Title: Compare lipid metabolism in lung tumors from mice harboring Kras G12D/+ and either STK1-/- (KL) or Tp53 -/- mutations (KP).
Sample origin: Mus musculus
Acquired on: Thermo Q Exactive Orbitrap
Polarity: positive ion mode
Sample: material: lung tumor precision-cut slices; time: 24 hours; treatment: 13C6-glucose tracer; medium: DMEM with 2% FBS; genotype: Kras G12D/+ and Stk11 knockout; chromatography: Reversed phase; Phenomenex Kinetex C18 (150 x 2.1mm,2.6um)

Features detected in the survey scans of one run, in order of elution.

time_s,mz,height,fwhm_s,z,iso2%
235,288.155,6.3e6,22,-,-
236,282.147,3.9e6,25,1,7
237,436.135,2.0e6,28,1,-
238,509.356,7.6e6,19,1,4
238,289.158,8.8e5,22,-,-
240,531.338,2.8e6,18,-,-
242,268.226,1.2e6,21,-,-
242,286.238,9.6e5,21,-,-
244,287.244,8.1e5,108,-,-
244,291.257,1.3e6,105,-,-
246,289.251,1.6e6,101,1,-
249,296.183,9.7e5,13,1,-
257,336.202,1.0e6,17,-,-
257,309.215,8.9e5,7,1,-
258,287.233,8.7e5,8,1,-
259,265.189,3.2e6,7,1,-
259,299.162,1.5e6,8,1,-
259,472.133,1.1e6,15,-,-
259,302.255,8.6e5,7,1,-
261,540.219,1.6e6,8,1,5
261,353.232,1.0e6,8,1,-
261,510.208,1.1e6,8,1,-
262,317.211,2.7e6,7,1,3
262,375.214,2.7e6,7,1,2
262,335.222,2.6e6,7,1,-
262,464.166,3.1e6,8,-,-
262,299.201,1.3e6,7,1,-
262,370.259,1.1e6,8,1,-
262,386.144,1.0e6,8,1,-
264,315.264,9.0e5,7,1,-
264,318.191,1.1e6,13,1,-
267,280.188,5.0e6,6,1,-
267,359.290,1.5e6,6,1,-
267,286.129,1.2e6,7,1,-
268,258.207,1.5e6,10,1,-
270,411.322,2.5e6,6,1,3
270,451.314,1.4e6,6,1,-
272,325.285,1.3e6,6,1,-
273,471.343,1.3e6,6,1,-
273,310.199,1.0e6,7,1,-
275,486.148,1.0e6,10,1,-
275,330.155,9.5e5,6,1,-
277,315.264,1.4e6,6,1,-
279,425.337,8.8e6,5,1,3
279,465.330,4.3e6,6,1,3
279,502.396,8.1e5,5,1,-
280,272.186,7.9e5,12,1,-
280,485.359,2.1e6,6,1,5
281,507.341,8.0e5,9,1,-
281,270.206,1.4e6,6,1,-
282,272.222,6.2e6,5,1,-
284,378.212,2.6e6,6,1,-
284,339.228,1.0e6,5,1,-
286,450.260,1.3e6,8,1,-
286,255.207,2.1e6,5,1,-
286,516.412,1.7e6,4,1,-
286,277.189,1.1e6,5,1,-
286,396.213,9.5e5,6,1,-
288,271.227,2.5e6,13,-,-
288,319.270,7.9e5,8,-,-
289,298.178,1.8e6,7,1,6
289,297.253,9.8e5,6,1,-
289,362.217,2.0e6,13,1,-
290,339.301,8.6e5,6,1,-
292,418.243,1.8e6,5,1,-
293,452.249,1.1e6,12,1,-
293,343.259,1.8e6,6,1,-
294,286.201,1.3e6,8,1,-
294,441.332,1.4e6,7,1,-
294,463.314,1.2e6,5,1,-
295,530.428,2.4e6,5,1,5
296,250.178,3.8e6,7,1,-
296,673.384,1.2e6,7,1,37
297,295.227,1.1e6,24,1,-
298,516.209,2.7e6,9,1,8
298,365.170,9.2e5,5,1,-
298,343.188,7.3e6,6,1,-
298,451.353,1.1e6,5,1,-
299,464.276,1.9e6,7,1,-
300,266.173,1.0e6,9,1,-
301,311.269,4.8e6,5,1,-
301,333.251,9.2e5,4,1,-
301,449.149,9.0e5,5,1,-
302,452.385,1.1e6,5,-,-
303,455.348,2.6e6,8,1,4
303,477.330,2.1e6,5,1,4
303,409.162,1.3e6,5,1,-
303,387.180,8.9e6,5,1,3
303,404.207,2.1e6,5,1,-
303,380.279,9.5e5,25,1,-
304,467.384,1.8e6,6,1,4
304,327.264,1.1e6,5,1,-
304,507.377,1.0e6,5,1,-
304,386.290,1.0e6,7,1,-
305,383.168,1.1e6,5,1,-
307,411.358,1.0e6,5,1,-
307,512.406,1.0e6,5,1,-
307,300.290,1.0e6,8,1,-
307,293.211,9.5e5,7,1,-
308,310.235,2.9e6,6,1,-
310,364.284,1.3e6,33,1,-
310,404.277,8.8e5,16,-,-
311,325.213,1.3e6,5,1,-
312,469.363,3.8e6,5,1,4
312,491.345,3.3e6,5,1,4
312,309.217,2.3e6,5,1,-
313,263.201,6.6e6,6,1,2
313,347.267,3.5e6,5,1,-
313,481.400,2.4e6,5,1,4
313,303.193,2.3e6,5,1,-
313,384.333,2.2e6,5,1,-
313,521.392,1.1e6,5,1,-
313,382.295,3.2e6,15,-,-
313,329.005,1.7e6,21,1,34
313,313.237,1.5e6,7,1,-
313,423.358,1.2e6,13,1,-
314,327.008,1.8e6,21,-,-
315,400.306,5.5e6,7,1,3
315,258.206,4.7e6,5,1,-
315,422.288,2.7e6,8,1,-
315,280.188,2.4e6,5,1,-
316,425.374,2.3e6,5,1,3
316,256.227,2.0e6,9,1,-
316,465.366,1.2e6,5,1,-
317,618.349,8.0e5,5,1,-
318,302.305,9.2e5,6,1,-
319,425.337,9.5e5,7,1,-
321,540.437,8.2e5,7,1,-
322,509.393,8.1e5,7,1,-
323,437.374,1.9e6,10,1,4
323,285.242,9.9e5,21,-,-
324,626.187,8.5e5,5,1,-
324,406.293,1.6e6,32,1,-
326,323.233,3.1e6,5,1,-
326,439.353,2.5e6,6,1,4
326,676.523,9.2e5,5,1,-
327,271.227,1.1e6,22,-,-
328,433.331,9.5e5,5,1,-
329,702.500,8.6e5,7,1,-
330,408.308,1.2e6,25,1,-
332,431.316,1.6e6,5,1,-
332,301.216,1.3e6,6,1,-
333,690.539,1.2e6,5,1,9
334,453.368,3.7e6,6,1,4
335,734.526,9.1e5,6,1,-
335,413.337,2.0e6,5,1,-
335,344.280,1.7e6,4,1,4
336,319.224,4.1e6,4,1,-
336,690.499,1.3e6,6,1,-
336,326.199,8.5e5,4,1,10
337,387.193,5.3e6,5,1,-
337,381.251,1.0e6,4,1,-
337,402.343,8.2e5,3,1,-
338,646.473,1.5e6,6,1,7
338,289.180,1.0e6,12,1,-
338,353.316,9.5e5,4,1,-
339,376.305,2.3e6,7,1,-
339,685.583,1.3e6,4,1,9
340,297.242,4.1e6,8,1,-
340,311.126,1.7e6,6,1,-
340,332.279,6.4e6,7,1,2
340,337.235,2.1e6,9,1,-
340,602.447,1.8e6,6,1,6
340,411.358,1.0e6,5,1,-
341,594.160,2.9e6,5,1,9
341,270.315,2.4e6,7,1,-
343,271.274,2.1e6,9,1,-
343,558.421,2.0e6,6,1,7
344,253.216,6.2e6,8,1,2
344,288.253,3.9e6,7,1,-
344,293.209,6.8e6,6,1,5
344,294.206,1.6e6,5,1,-
345,327.232,2.4e6,6,1,-
345,514.395,2.1e6,5,1,4
347,285.221,9.6e5,6,1,-
348,343.225,3.8e6,5,1,2
348,470.368,1.9e6,6,1,4
348,449.334,1.3e6,5,1,8
348,486.401,8.4e5,5,1,-
349,427.353,4.8e6,5,1,3
349,327.078,1.7e6,5,1,-
350,279.195,8.4e5,9,1,-
350,434.311,8.2e5,5,1,-
350,355.152,2.0e6,5,1,-
350,426.342,1.8e6,6,1,-
351,328.215,1.8e6,5,1,7
351,323.267,1.6e6,6,1,-
352,334.310,8.7e5,10,1,-
353,352.321,4.2e6,10,1,3
353,528.410,7.9e5,8,1,-
353,748.541,1.1e6,5,1,-
353,370.295,9.7e5,10,1,-
354,386.326,4.4e6,21,1,-
354,291.195,3.4e6,5,1,-
354,256.144,1.9e6,4,1,35
354,382.316,1.4e6,6,1,-
354,644.494,1.0e6,5,1,-
354,321.240,9.0e5,28,1,-
355,285.290,7.9e6,10,1,2
355,600.468,2.0e6,5,1,8
